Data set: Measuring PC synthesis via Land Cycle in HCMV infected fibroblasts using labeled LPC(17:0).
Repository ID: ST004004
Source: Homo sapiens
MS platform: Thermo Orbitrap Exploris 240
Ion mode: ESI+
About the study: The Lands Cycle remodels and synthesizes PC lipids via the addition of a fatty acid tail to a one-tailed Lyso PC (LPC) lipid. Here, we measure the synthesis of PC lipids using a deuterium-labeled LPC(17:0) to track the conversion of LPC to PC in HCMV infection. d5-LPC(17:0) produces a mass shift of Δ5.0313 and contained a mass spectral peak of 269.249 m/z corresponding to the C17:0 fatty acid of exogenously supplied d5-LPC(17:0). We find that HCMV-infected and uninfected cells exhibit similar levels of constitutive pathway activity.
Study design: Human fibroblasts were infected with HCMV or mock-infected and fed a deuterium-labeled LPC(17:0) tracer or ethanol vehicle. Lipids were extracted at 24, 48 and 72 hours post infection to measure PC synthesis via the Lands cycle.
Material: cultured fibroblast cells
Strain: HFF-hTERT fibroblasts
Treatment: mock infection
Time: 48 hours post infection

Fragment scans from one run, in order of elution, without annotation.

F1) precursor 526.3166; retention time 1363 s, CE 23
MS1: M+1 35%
m/e	90.0571	98.0833	103.9075	212.0859	228.9648
relative abundance	432	411	346	403	999

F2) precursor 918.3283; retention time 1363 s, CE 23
m/e	154.9850	164.9208	325.1135	359.7864	770.7647
relative abundance	999	979	937	948	950

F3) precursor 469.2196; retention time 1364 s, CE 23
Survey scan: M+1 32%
m/e	170.8133	207.9505	377.4249	469.2199
relative abundance	173	180	174	999

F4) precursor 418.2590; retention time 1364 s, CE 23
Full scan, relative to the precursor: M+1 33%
m/e	67.9921	158.9575	170.9666	181.8899	228.9667	302.0198	409.2547
relative abundance	626	598	587	726	999	589	626

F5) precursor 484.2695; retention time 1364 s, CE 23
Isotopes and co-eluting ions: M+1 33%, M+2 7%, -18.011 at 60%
m/e	86.0660	97.9879	127.1656	166.0738	432.6880	484.2751
relative abundance	320	326	296	309	322	999

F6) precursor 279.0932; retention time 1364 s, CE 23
m/e	61.9345	66.7188	89.7032	95.6627	115.3658	133.5416	228.9684	279.0932
relative abundance	53	55	50	54	51	47	101	999

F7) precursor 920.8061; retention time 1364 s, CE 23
m/e	210.8689	367.9579	408.1632	573.0667	587.2693	624.3986	673.1386	806.6366
relative abundance	800	935	889	847	830	943	838	999

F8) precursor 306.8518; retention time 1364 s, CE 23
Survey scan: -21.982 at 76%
m/e	60.0258	98.0230	147.9877	164.9209	219.7740	246.8924	257.0342	263.0713	300.0107	306.8516
relative abundance	195	183	217	999	184	219	202	216	190	759

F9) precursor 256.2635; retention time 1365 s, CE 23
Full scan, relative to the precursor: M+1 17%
m/e	228.9655	256.2632
relative abundance	8	999

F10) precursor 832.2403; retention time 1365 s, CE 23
m/e	202.0896	221.0842	228.9605	228.9727	236.9154	239.0950	281.0511	299.0623	342.2297	355.0698	359.0252	415.0364	429.0910	542.0269	817.5610
relative abundance	201	220	119	169	104	240	212	299	109	999	111	209	166	122	108

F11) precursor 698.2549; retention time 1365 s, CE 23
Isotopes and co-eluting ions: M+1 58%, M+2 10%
m/e	86.9688	88.9784	135.0067	160.8180	221.0847	228.9618	240.0544	295.1031	369.1214	548.0203	601.4651	666.5787
relative abundance	548	732	577	539	639	749	534	999	980	549	681	635

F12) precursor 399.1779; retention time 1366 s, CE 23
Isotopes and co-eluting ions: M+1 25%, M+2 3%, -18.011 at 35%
m/e	70.9856	112.1409	125.9629	228.9720	241.2318	306.2001	399.1777
relative abundance	14	14	14	14	13	13	999

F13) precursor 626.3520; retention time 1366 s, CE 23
m/e	81.9343	87.0930	109.9152	126.1540	140.8192	161.9149	228.9661	549.6074
relative abundance	460	433	497	396	441	439	999	452

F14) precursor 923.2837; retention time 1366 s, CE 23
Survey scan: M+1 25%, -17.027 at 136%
m/e	160.8216	202.0895	923.2845
relative abundance	55	108	999

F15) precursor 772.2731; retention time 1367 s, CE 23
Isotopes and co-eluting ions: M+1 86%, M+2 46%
m/e	183.0293	202.0777	203.0817	222.2729	254.7826	295.1019	392.3628	404.2451	407.1102	471.3262
relative abundance	164	999	222	184	160	172	157	155	154	178

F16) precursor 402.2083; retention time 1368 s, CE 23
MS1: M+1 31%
m/e	51.9203	108.1215	202.0779	228.9646	304.7354	330.8131
relative abundance	168	158	999	189	165	180

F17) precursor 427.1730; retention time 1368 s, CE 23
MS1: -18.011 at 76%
m/e	51.7615	59.8763	60.9725	85.7965	112.5585	151.5878	193.5452	202.0779	427.1731
relative abundance	108	126	124	109	101	104	99	702	999

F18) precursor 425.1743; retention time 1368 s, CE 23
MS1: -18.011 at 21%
m/e	53.0456	104.9713	114.8444	162.0550	202.0777	303.3515	348.8179	425.1726
relative abundance	200	190	258	196	958	193	199	999

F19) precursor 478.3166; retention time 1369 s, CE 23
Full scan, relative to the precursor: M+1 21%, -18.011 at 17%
m/e	57.0741	184.8794	222.1341	271.0376	279.1926	433.0507
relative abundance	835	918	839	942	986	999

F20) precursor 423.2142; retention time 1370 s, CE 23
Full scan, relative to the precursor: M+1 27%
m/e	50.0678	65.9663	81.8996	88.9784	127.8760	137.1679	196.1049	228.9707	236.8822	237.0607	244.0014	423.2143
relative abundance	60	67	57	83	57	53	57	75	55	64	56	999

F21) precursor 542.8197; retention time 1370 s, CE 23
m/e	164.9214	311.8955	332.0336	401.3906
relative abundance	868	999	940	889

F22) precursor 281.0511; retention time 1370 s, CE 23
m/e	52.5392	68.5536	77.6693	85.6474	85.8407	103.6868	113.3287	124.9967	154.6521	167.4586	281.0519
relative abundance	245	252	272	293	301	268	255	319	281	299	999

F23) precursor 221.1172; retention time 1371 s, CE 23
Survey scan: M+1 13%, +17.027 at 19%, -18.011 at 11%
m/e	56.0833	80.8936	90.9767	111.0175	203.1077	221.1172
relative abundance	62	62	157	64	58	999

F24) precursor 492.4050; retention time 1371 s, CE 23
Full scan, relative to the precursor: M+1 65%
m/e	78.0430	118.9823	133.8805	181.1883	224.8095	257.2865	316.3325
relative abundance	889	841	843	898	874	999	933

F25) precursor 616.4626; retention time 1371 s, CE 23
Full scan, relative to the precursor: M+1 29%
m/e	78.0845	82.8658	106.1170	115.8418	178.1133	568.0993
relative abundance	869	907	751	964	799	999

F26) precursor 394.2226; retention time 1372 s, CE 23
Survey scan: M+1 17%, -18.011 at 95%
m/e	55.0546	66.9609	66.9670	88.9780	91.9877	187.1776	228.9626	294.9693	357.2676
relative abundance	836	881	902	984	857	818	999	968	766

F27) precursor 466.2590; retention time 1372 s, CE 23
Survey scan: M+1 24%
m/e	51.8954	59.9601	88.9781	95.1095	105.9611	127.0896	140.9080	241.7726	306.3683
relative abundance	659	684	999	622	731	643	836	692	703

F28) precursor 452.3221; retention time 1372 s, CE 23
m/e	54.9354	64.0280	110.1475	299.2540	309.7885
relative abundance	966	999	964	970	997

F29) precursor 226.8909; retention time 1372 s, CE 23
m/e	61.3034	62.8969	63.1449	66.5927	76.1645	124.3284	148.3312	226.8910
relative abundance	731	658	654	596	604	703	563	999

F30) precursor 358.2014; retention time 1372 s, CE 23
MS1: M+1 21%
m/e	76.0637	133.0307	202.0018	228.9655	231.2274
relative abundance	715	570	696	999	745
